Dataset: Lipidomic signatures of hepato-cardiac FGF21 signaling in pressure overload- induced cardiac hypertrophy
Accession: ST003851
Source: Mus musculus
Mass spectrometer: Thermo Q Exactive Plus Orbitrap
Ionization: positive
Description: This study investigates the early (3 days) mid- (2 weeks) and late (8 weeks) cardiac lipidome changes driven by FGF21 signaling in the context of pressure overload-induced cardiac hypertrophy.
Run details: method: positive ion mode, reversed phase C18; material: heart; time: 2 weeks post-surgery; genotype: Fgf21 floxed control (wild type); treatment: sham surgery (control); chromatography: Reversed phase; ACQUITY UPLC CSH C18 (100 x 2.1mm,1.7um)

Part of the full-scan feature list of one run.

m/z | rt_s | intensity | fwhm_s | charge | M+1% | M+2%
1432.0065 | 603 | 9.2e4 | 13 | 1 | 86 | -
606.4199 | 603 | 8.5e4 | 34 | 2 | 83 | -
306.1904 | 603 | 7.7e4 | 21 | - | - | -
186.0578 | 604 | 6.0e5 | 66 | - | - | -
772.5862 | 604 | 4.5e5 | 11 | 1 | 48 | -
716.5080 | 604 | 3.4e5 | 11 | 2 | 103 | -
478.0071 | 604 | 1.4e5 | 11 | 3 | 77 | -
606.6708 | 604 | 1.2e5 | 32 | - | - | -
473.2643 | 604 | 8.3e4 | 12 | - | - | -
884.6130 | 605 | 4.1e5 | 8 | 1 | 48 | 15
728.5599 | 605 | 1.7e5 | 14 | 1 | 48 | -
804.5905 | 605 | 1.2e5 | 23 | 1 | 60 | -
430.3886 | 605 | 7.4e4 | 30 | - | - | -
402.2479 | 605 | 7.2e4 | 26 | - | - | -
182.1650 | 606 | 1.1e5 | 203 | - | - | -
406.2792 | 606 | 8.8e4 | 44 | - | - | -
766.5364 | 607 | 8.9e5 | 11 | 1 | 44 | -
858.5975 | 607 | 5.8e5 | 11 | 1 | 44 | -
846.6366 | 607 | 2.9e5 | 19 | 1 | 53 | -
920.6846 | 607 | 2.3e5 | 12 | 1 | 55 | -
802.6438 | 607 | 1.6e5 | 14 | 1 | 61 | -
767.5773 | 607 | 1.2e5 | 21 | - | - | -
788.5177 | 607 | 9.6e4 | 5 | - | - | -
858.5777 | 607 | 8.2e4 | 14 | 1 | 60 | -
462.3055 | 607 | 8.2e4 | 25 | - | - | -
714.5435 | 609 | 4.2e5 | 12 | 1 | 48 | 14
793.6193 | 609 | 8.8e4 | 44 | - | - | -
862.6123 | 611 | 1.2e6 | 10 | 1 | 60 | 19
1488.0964 | 611 | 7.5e5 | 9 | 1 | 85 | 39
845.6725 | 611 | 2.5e5 | 11 | 1 | 54 | -
874.5715 | 611 | 8.1e4 | 28 | - | - | -
206.1020 | 611 | 7.3e4 | 30 | - | - | -
165.0909 | 611 | 7.1e4 | 178 | - | - | -
834.5830 | 613 | 1.4e6 | 13 | 1 | 53 | -
790.6086 | 613 | 1.4e6 | 16 | 1 | 48 | 14
775.5891 | 613 | 1.1e6 | 11 | - | - | -
894.6686 | 613 | 7.3e5 | 21 | - | - | -
888.6464 | 613 | 2.9e5 | 13 | 1 | 47 | -
831.6585 | 613 | 2.4e5 | 13 | 1 | 49 | -
894.6454 | 613 | 1.1e5 | 13 | 1 | 50 | -
372.2222 | 613 | 1.0e5 | 234 | - | - | -
881.6551 | 613 | 8.1e4 | 11 | - | - | -
603.5342 | 614 | 7.9e5 | 11 | 1 | 46 | 8
797.6519 | 614 | 5.3e5 | 13 | 1 | 45 | 15
758.5416 | 614 | 1.6e5 | 6 | - | - | -
493.3378 | 614 | 1.4e5 | 11 | - | - | -
896.6754 | 614 | 1.2e5 | 14 | - | - | -
877.6564 | 614 | 1.1e5 | 13 | - | - | -
194.2616 | 614 | 9.4e4 | 8 | - | - | -
184.0730 | 615 | 1.2e6 | 4 | 1 | 9 | -
635.5396 | 616 | 1.1e6 | 12 | 1 | 43 | 12
508.2816 | 616 | 7.9e5 | 11 | 1 | 31 | -
851.6356 | 616 | 4.4e5 | 14 | - | - | -
758.5301 | 616 | 1.6e5 | 6 | - | - | -
711.5766 | 616 | 1.1e5 | 7 | - | - | -
863.6618 | 617 | 1.3e6 | 14 | 1 | 64 | 26
526.2923 | 617 | 9.3e5 | 11 | 1 | 25 | -
877.6782 | 617 | 8.6e5 | 13 | 1 | 56 | 17
895.6720 | 617 | 4.0e5 | 21 | - | - | -
385.2728 | 617 | 2.3e5 | 10 | 1 | 37 | -
392.2917 | 617 | 2.2e5 | 12 | 1 | 35 | -
814.5146 | 617 | 2.2e5 | 17 | - | - | -
791.5770 | 617 | 2.1e5 | 19 | - | - | -
657.4497 | 617 | 2.0e5 | 14 | 3 | 167 | -
759.5489 | 617 | 1.3e5 | 12 | - | - | -
194.2635 | 617 | 1.3e5 | 6 | - | - | -
891.6939 | 617 | 1.1e5 | 11 | 1 | 82 | -
777.2622 | 617 | 9.3e4 | 7 | - | - | -
809.5892 | 617 | 8.6e4 | 6 | - | - | -
849.6480 | 617 | 7.3e4 | 8 | - | - | -
878.6595 | 617 | 7.2e4 | 7 | - | - | -
476.3062 | 617 | 6.7e4 | 50 | - | - | -
224.1278 | 618 | 1.6e6 | 194 | - | - | -
823.6398 | 618 | 2.3e5 | 16 | - | - | -
985.6692 | 618 | 1.8e5 | 12 | 2 | 137 | -
710.5719 | 618 | 1.4e5 | 12 | - | - | -
658.4526 | 618 | 1.3e5 | 12 | - | - | -
493.5888 | 618 | 1.3e5 | 14 | - | - | -
880.6519 | 618 | 1.2e5 | 19 | - | - | -
870.6473 | 618 | 1.1e5 | 14 | - | - | -
1496.1389 | 619 | 1.8e5 | 11 | 1 | 72 | -
193.1221 | 619 | 8.7e4 | 247 | - | - | -
432.2375 | 619 | 7.4e4 | 41 | - | - | -
219.1376 | 619 | 7.0e4 | 19 | - | - | -
416.2486 | 619 | 6.8e4 | 186 | - | - | -
816.6284 | 620 | 2.8e5 | 13 | - | - | -
195.1224 | 620 | 1.7e5 | 14 | - | - | -
856.6531 | 620 | 1.3e5 | 16 | - | - | -
815.5184 | 620 | 1.1e5 | 14 | - | - | -
580.4933 | 620 | 8.6e4 | 7 | - | - | -
653.6551 | 620 | 7.3e4 | 5 | - | - | -
782.5679 | 621 | 1.6e6 | 14 | 1 | 50 | -
552.5346 | 621 | 9.8e5 | 9 | 1 | 44 | 9
534.5241 | 621 | 6.9e5 | 9 | 1 | 40 | 10
829.6784 | 621 | 2.7e5 | 10 | 1 | 45 | -
639.6400 | 621 | 1.1e5 | 9 | - | - | -
596.5724 | 621 | 9.9e4 | 7 | - | - | -
508.8968 | 621 | 9.9e4 | 13 | - | - | -
355.2832 | 621 | 6.9e4 | 171 | - | - | -
658.1180 | 622 | 1.9e5 | 10 | - | - | -
759.5347 | 622 | 8.6e4 | 4 | - | - | -
589.5665 | 622 | 6.8e4 | 68 | - | - | -
610.5881 | 622 | 6.6e4 | 9 | - | - | -
870.6685 | 623 | 6.4e5 | 18 | 1 | 45 | 17
194.1174 | 623 | 5.6e5 | 178 | - | - | -
225.1311 | 623 | 2.3e5 | 205 | - | - | -
857.6561 | 624 | 7.1e4 | 14 | - | - | -
770.6070 | 625 | 9.4e5 | 18 | - | - | -
665.5504 | 625 | 1.4e5 | 11 | 1 | 41 | -
824.5563 | 625 | 1.2e5 | 10 | 1 | 61 | -
540.5346 | 625 | 1.1e5 | 11 | - | - | -
818.6360 | 625 | 8.1e4 | 16 | - | - | -
227.1750 | 625 | 6.8e4 | 231 | - | - | -
1087.7377 | 627 | 3.2e5 | 9 | 1 | 71 | 29
893.6738 | 627 | 1.7e5 | 11 | - | - | -
778.6430 | 627 | 1.1e5 | 12 | 1 | 60 | -
685.5605 | 627 | 7.4e4 | 9 | - | - | -
1132.7969 | 627 | 6.9e4 | 8 | - | - | -
1174.8424 | 627 | 6.7e4 | 10 | 1 | 95 | -
784.5862 | 628 | 1.4e5 | 16 | - | - | -
957.6739 | 628 | 9.9e4 | 10 | 1 | 58 | -
742.5735 | 629 | 2.1e5 | 27 | 1 | 47 | -
907.6899 | 629 | 1.0e5 | 11 | 1 | 57 | -
584.5610 | 629 | 9.4e4 | 11 | - | - | -
1109.7197 | 629 | 9.4e4 | 10 | 1 | 93 | -
868.6529 | 629 | 8.1e4 | 21 | - | - | -
1145.7909 | 629 | 8.1e4 | 8 | - | - | -
828.5509 | 630 | 8.2e5 | 12 | 1 | 44 | 8
850.5332 | 630 | 1.1e5 | 13 | - | - | -
844.5238 | 630 | 8.1e4 | 8 | - | - | -
1237.8147 | 631 | 1.3e5 | 10 | 1 | 67 | -
882.6689 | 632 | 2.3e5 | 13 | 1 | 53 | -
850.5722 | 632 | 6.6e4 | 20 | - | - | -
804.6596 | 633 | 1.0e5 | 31 | 1 | 60 | -
842.6038 | 633 | 9.9e4 | 17 | 1 | 49 | -
846.5980 | 635 | 4.3e5 | 15 | 1 | 53 | -
742.6351 | 635 | 1.3e5 | 9 | 1 | 51 | -
701.5914 | 635 | 1.3e5 | 9 | - | - | -
313.2732 | 636 | 2.0e5 | 15 | - | - | -
820.5233 | 636 | 1.7e5 | 26 | 1 | 53 | -
685.5511 | 636 | 9.7e4 | 7 | 1 | 57 | -
606.6711 | 636 | 7.3e4 | 12 | - | - | -
778.0604 | 636 | 7.0e4 | 12 | - | - | -
679.4701 | 636 | 3.0e5 | 10 | - | - | -
749.6157 | 636 | 1.4e5 | 29 | - | - | -
663.4963 | 637 | 9.9e5 | 8 | 1 | 40 | 8
686.5723 | 637 | 8.7e5 | 12 | 1 | 44 | -
700.5878 | 637 | 3.0e5 | 9 | - | - | -
641.5143 | 637 | 7.6e4 | 9 | - | - | -
768.5888 | 640 | 3.5e5 | 23 | 1 | 45 | -
856.5822 | 640 | 1.6e5 | 46 | 1 | 58 | -
371.2804 | 640 | 1.3e5 | 9 | 2 | 55 | -
706.5385 | 640 | 7.7e4 | 10 | - | - | -
239.2245 | 640 | 7.1e4 | 39 | - | - | -
676.5281 | 641 | 4.2e5 | 14 | 1 | 39 | -
872.6141 | 641 | 1.8e5 | 16 | 1 | 52 | -
851.6179 | 641 | 8.7e4 | 20 | - | - | -
660.5576 | 642 | 3.4e5 | 9 | 1 | 47 | -
741.5554 | 642 | 3.0e5 | 11 | 1 | 43 | 27
768.6353 | 642 | 1.9e5 | 13 | 1 | 45 | -
211.1933 | 643 | 1.3e5 | 23 | - | - | -
665.5126 | 643 | 1.2e5 | 8 | 1 | 39 | -
225.2089 | 644 | 1.4e5 | 38 | - | - | -
688.5895 | 644 | 8.0e4 | 9 | 1 | 59 | -
800.5573 | 648 | 6.6e5 | 12 | 1 | 55 | -
754.5756 | 648 | 3.7e5 | 13 | 1 | 46 | -
822.5393 | 648 | 1.3e5 | 11 | 1 | 53 | -
804.5524 | 648 | 8.5e4 | 16 | - | - | -
578.5508 | 649 | 1.9e5 | 9 | 1 | 40 | -
865.6787 | 649 | 8.5e4 | 11 | - | - | -
784.5763 | 649 | 8.0e4 | 9 | - | - | -
689.5118 | 650 | 4.1e5 | 12 | 1 | 41 | -
560.5402 | 650 | 1.1e5 | 9 | - | - | -
804.5912 | 650 | 9.7e4 | 16 | - | - | -
712.5876 | 651 | 4.5e5 | 13 | - | - | -
726.6033 | 651 | 2.1e5 | 12 | 1 | 47 | -
195.1226 | 651 | 1.6e5 | 31 | - | - | -
711.5672 | 651 | 1.3e5 | 13 | 1 | 46 | -
768.6509 | 651 | 7.7e4 | 8 | - | - | -
705.4858 | 652 | 1.5e5 | 14 | 1 | 46 | -
920.6850 | 652 | 7.0e4 | 12 | - | - | -
684.5567 | 653 | 1.4e6 | 12 | 1 | 45 | 6
473.2644 | 653 | 1.2e5 | 46 | 1 | 40 | -
339.2888 | 653 | 8.2e4 | 22 | - | - | -
770.6059 | 654 | 1.5e6 | 17 | 1 | 49 | -
713.5910 | 654 | 2.4e5 | 11 | 1 | 23 | -
747.6378 | 654 | 1.0e5 | 11 | - | - | -
490.3370 | 654 | 6.8e4 | 113 | - | - | -
816.5508 | 655 | 1.7e6 | 13 | 1 | 47 | 12
838.5332 | 655 | 2.6e5 | 14 | - | - | -
195.1225 | 655 | 1.5e5 | 12 | - | - | -
882.6778 | 655 | 1.4e5 | 12 | - | - | -
832.5263 | 655 | 1.3e5 | 12 | 1 | 51 | -
796.6215 | 655 | 1.1e6 | 20 | 1 | 51 | 14
895.6899 | 655 | 1.8e5 | 11 | - | - | -
852.6205 | 655 | 8.5e4 | 9 | - | - | -
388.2114 | 655 | 8.3e4 | 212 | - | - | -
654.5551 | 656 | 8.6e4 | 17 | - | - | -
881.6738 | 657 | 2.7e5 | 10 | - | - | -
1496.1037 | 657 | 7.2e4 | 7 | 1 | 64 | -
